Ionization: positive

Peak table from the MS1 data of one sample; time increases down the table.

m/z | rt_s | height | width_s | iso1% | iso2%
100.509 | 291 | 1.1e1 | 10 | - | -
111.022 | 291 | 3.9e1 | 5 | - | -
823.208 | 291 | 3.8e1 | 2 | - | -
531.063 | 292 | 3.9e1 | 3 | - | -
856.149 | 292 | 1.5e1 | 3 | - | -
764.184 | 292 | 1.4e1 | 5 | - | -
763.191 | 292 | 3.8e1 | 5 | - | -
854.139 | 292 | 2.5e1 | 4 | - | -
357.102 | 292 | 2.3e1 | 3 | - | -
992.252 | 292 | 2.3e1 | 3 | - | -
117.933 | 292 | 1.3e1 | 3 | - | -
861.117 | 292 | 1.0e1 | 5 | - | -
1007.215 | 293 | 3.5e1 | 4 | 54 | -
796.136 | 293 | 1.7e1 | 4 | - | -
797.131 | 293 | 1.6e1 | 4 | - | -
516.119 | 293 | 1.6e1 | 7 | - | -
1511.403 | 293 | 1.3e1 | 3 | - | -
177.056 | 293 | 4.6e1 | 4 | - | -
1565.335 | 293 | 3.4e1 | 2 | - | -
546.049 | 293 | 3.0e1 | 5 | - | -
1269.309 | 293 | 2.2e1 | 3 | - | -
1296.371 | 293 | 9.1e0 | 3 | - | -
827.141 | 294 | 3.6e1 | 5 | - | -
797.666 | 294 | 2.2e1 | 4 | - | -
172.001 | 294 | 1.1e1 | 7 | - | -
650.097 | 294 | 9.1e0 | 4 | - | -
1595.323 | 294 | 4.4e1 | 5 | - | -
515.122 | 294 | 3.7e1 | 4 | - | -
648.076 | 294 | 3.6e1 | 3 | - | -
770.202 | 294 | 3.2e1 | 3 | - | -
649.081 | 294 | 3.1e1 | 4 | - | -
413.064 | 294 | 2.3e1 | 4 | - | -
809.190 | 294 | 1.9e1 | 4 | - | -
182.979 | 294 | 1.6e1 | 4 | - | -
433.105 | 294 | 1.3e1 | 3 | - | -
156.967 | 294 | 1.1e1 | 6 | - | -
414.066 | 295 | 1.5e1 | 5 | - | -
650.616 | 295 | 1.0e1 | 3 | - | -
347.079 | 296 | 4.3e1 | 4 | - | -
360.226 | 296 | 4.1e1 | 5 | - | -
347.073 | 296 | 4.2e1 | 4 | - | -
656.198 | 296 | 3.7e1 | 3 | - | -
595.179 | 296 | 2.6e1 | 5 | - | -
485.111 | 297 | 2.2e1 | 3 | - | -
112.962 | 298 | 1.4e1 | 6 | - | -
273.172 | 298 | 1.4e1 | 4 | - | -
159.968 | 298 | 1.2e1 | 8 | - | -
579.163 | 299 | 3.7e1 | 3 | - | -
114.972 | 299 | 1.5e1 | 4 | - | -
581.161 | 299 | 1.2e1 | 5 | - | -
578.148 | 299 | 1.1e1 | 4 | - | -
355.118 | 300 | 2.5e1 | 4 | - | -
143.962 | 300 | 1.2e1 | 5 | - | -
112.016 | 301 | 2.3e1 | 16 | - | -
186.959 | 302 | 4.8e1 | 42 | - | -
115.967 | 302 | 1.7e1 | 14 | - | -
510.244 | 302 | 1.4e1 | 3 | - | -
569.312 | 303 | 4.3e1 | 4 | 40 | -
182.982 | 303 | 2.1e1 | 6 | - | -
209.154 | 303 | 2.0e1 | 4 | - | -
439.157 | 303 | 4.4e1 | 3 | - | -
417.173 | 303 | 1.9e1 | 3 | - | -
183.104 | 304 | 3.2e1 | 3 | - | -
360.223 | 304 | 2.4e1 | 3 | - | -
154.990 | 304 | 2.0e1 | 3 | - | -
595.163 | 305 | 3.7e1 | 5 | - | -
241.888 | 306 | 1.2e1 | 3 | - | -
938.262 | 306 | 8.7e0 | 5 | - | -
527.157 | 306 | 3.6e1 | 3 | - | -
169.976 | 306 | 2.3e1 | 6 | - | -
182.979 | 306 | 2.1e1 | 3 | - | -
348.082 | 306 | 1.5e1 | 3 | - | -
753.266 | 306 | 1.1e1 | 4 | - | -
127.041 | 307 | 3.1e1 | 3 | - | -
654.185 | 307 | 2.0e1 | 3 | - | -
442.231 | 307 | 2.7e1 | 4 | - | -
163.063 | 307 | 2.3e1 | 4 | - | -
145.053 | 307 | 2.2e1 | 4 | - | -
479.110 | 307 | 1.8e1 | 6 | - | -
158.005 | 307 | 1.6e1 | 6 | - | -
559.132 | 307 | 1.1e1 | 4 | - | -
191.143 | 308 | 2.2e1 | 5 | - | -
756.207 | 308 | 1.4e1 | 4 | - | -
177.055 | 310 | 2.2e1 | 3 | - | -
801.225 | 310 | 3.0e1 | 4 | - | -
771.735 | 311 | 1.2e1 | 3 | - | -
169.980 | 312 | 1.8e1 | 11 | - | -
609.187 | 312 | 9.1e0 | 3 | - | -
907.237 | 312 | 1.4e1 | 4 | - | -
507.219 | 313 | 2.1e1 | 3 | - | -
154.987 | 313 | 2.0e1 | 6 | - | -
938.266 | 313 | 1.5e1 | 3 | - | -
515.247 | 313 | 4.2e1 | 4 | - | -
451.146 | 313 | 2.6e1 | 4 | - | -
111.986 | 313 | 2.2e1 | 28 | - | -
521.194 | 313 | 9.7e0 | 3 | - | -
578.134 | 314 | 1.8e1 | 3 | - | -
115.963 | 314 | 1.9e1 | 11 | - | -
801.259 | 314 | 1.5e1 | 3 | - | -
509.164 | 315 | 2.4e1 | 4 | - | -
331.078 | 315 | 4.7e1 | 5 | - | -
126.962 | 315 | 1.0e1 | 4 | - | -
114.972 | 316 | 1.3e1 | 3 | - | -
139.022 | 316 | 1.0e1 | 4 | - | -
171.995 | 316 | 1.0e1 | 6 | - | -
100.507 | 317 | 1.3e1 | 9 | - | -
186.962 | 317 | 4.2e1 | 6 | - | -
143.965 | 318 | 1.1e1 | 7 | - | -
111.519 | 318 | 9.1e0 | 7 | - | -
986.250 | 319 | 4.7e1 | 4 | - | -
401.165 | 319 | 3.7e1 | 3 | - | -
1039.181 | 319 | 2.8e1 | 3 | - | -
731.262 | 319 | 2.4e1 | 3 | - | -
1007.245 | 319 | 1.6e1 | 3 | - | -
492.131 | 319 | 4.5e1 | 4 | - | -
331.086 | 319 | 4.4e1 | 3 | - | -
592.054 | 319 | 4.2e1 | 3 | - | -
528.153 | 319 | 1.8e1 | 3 | - | -
711.191 | 319 | 1.2e1 | 3 | - | -
699.199 | 320 | 1.0e1 | 5 | - | -
426.021 | 320 | 9.1e0 | 4 | - | -
126.958 | 320 | 1.0e1 | 4 | - | -
191.147 | 321 | 3.3e1 | 3 | - | -
114.970 | 321 | 1.4e1 | 6 | - | -
133.102 | 322 | 2.6e1 | 4 | - | -
177.056 | 322 | 2.1e1 | 8 | - | -
145.932 | 322 | 1.8e1 | 2 | - | -
133.100 | 322 | 1.4e1 | 5 | - | -
667.150 | 323 | 2.1e1 | 3 | - | -
654.162 | 323 | 2.3e1 | 4 | - | -
115.967 | 323 | 1.9e1 | 8 | - | -
185.117 | 324 | 1.4e1 | 4 | - | -
595.150 | 324 | 1.4e1 | 4 | - | -
835.265 | 324 | 1.3e1 | 5 | - | -
169.983 | 325 | 1.6e1 | 9 | - | -
159.968 | 325 | 1.5e1 | 6 | - | -
143.959 | 325 | 9.1e0 | 3 | - | -
502.165 | 326 | 3.2e1 | 4 | 41 | -
347.076 | 326 | 1.2e1 | 5 | - | -
110.018 | 327 | 2.7e1 | 25 | - | -
139.993 | 328 | 1.5e1 | 2 | - | -
158.004 | 328 | 1.4e1 | 15 | - | -
171.989 | 328 | 1.5e1 | 5 | - | -
114.968 | 329 | 1.0e1 | 4 | - | -
112.017 | 329 | 2.1e1 | 19 | - | -
659.206 | 330 | 2.6e1 | 4 | 46 | -
177.061 | 331 | 1.4e1 | 5 | - | -
515.147 | 333 | 4.2e1 | 4 | - | -
145.933 | 333 | 1.5e1 | 3 | - | -
111.519 | 333 | 1.0e1 | 7 | - | -
130.008 | 333 | 1.1e1 | 6 | - | -
141.958 | 334 | 4.3e1 | 3 | - | -
100.508 | 334 | 1.3e1 | 11 | - | -
754.237 | 334 | 1.2e1 | 4 | - | -
726.210 | 335 | 9.3e0 | 3 | - | -
801.221 | 335 | 9.1e0 | 3 | - | -
177.057 | 335 | 2.2e1 | 4 | - | -
159.968 | 335 | 1.7e1 | 6 | - | -
112.961 | 336 | 1.6e1 | 2 | - | -
493.143 | 336 | 1.6e1 | 3 | - | -
126.961 | 336 | 1.0e1 | 5 | - | -
143.962 | 337 | 1.3e1 | 8 | - | -
393.102 | 337 | 1.0e1 | 2 | - | -
139.992 | 338 | 1.4e1 | 4 | - | -
115.966 | 338 | 1.5e1 | 11 | - | -
154.992 | 339 | 2.3e1 | 7 | - | -
659.196 | 339 | 4.4e1 | 4 | - | -
169.984 | 340 | 1.8e1 | 4 | - | -
111.989 | 340 | 1.8e1 | 5 | - | -
771.223 | 340 | 1.5e1 | 5 | - | -
493.128 | 342 | 1.2e1 | 3 | - | -
519.115 | 342 | 4.8e1 | 3 | - | -
271.085 | 342 | 2.5e1 | 2 | - | -
186.958 | 343 | 4.6e1 | 16 | - | -
622.161 | 343 | 3.0e1 | 3 | - | -
569.241 | 343 | 2.0e1 | 4 | - | -
623.152 | 343 | 1.4e1 | 5 | - | -
241.886 | 343 | 1.4e1 | 4 | - | -
145.047 | 343 | 1.0e1 | 3 | - | -
591.228 | 343 | 4.0e1 | 3 | - | -
1211.196 | 345 | 2.9e1 | 3 | - | -
537.231 | 345 | 2.0e1 | 3 | - | -
1179.261 | 345 | 1.6e1 | 3 | - | -
711.208 | 345 | 1.2e1 | 4 | - | -
676.071 | 345 | 1.9e1 | 4 | - | -
229.139 | 345 | 1.4e1 | 2 | - | -
594.135 | 345 | 1.0e1 | 5 | - | -
612.114 | 346 | 2.1e1 | 5 | - | -
112.959 | 346 | 1.1e1 | 8 | - | -
331.087 | 347 | 2.5e1 | 3 | - | -
158.003 | 347 | 1.7e1 | 9 | - | -
552.143 | 347 | 1.5e1 | 6 | - | -
114.974 | 348 | 1.1e1 | 8 | - | -
156.968 | 349 | 1.3e1 | 8 | - | -
115.966 | 349 | 1.5e1 | 13 | - | -
767.188 | 351 | 1.0e1 | 4 | - | -
100.508 | 351 | 1.4e1 | 15 | - | -
169.982 | 352 | 2.8e1 | 4 | - | -
141.961 | 352 | 4.3e1 | 18 | - | -
112.963 | 352 | 1.0e1 | 6 | - | -
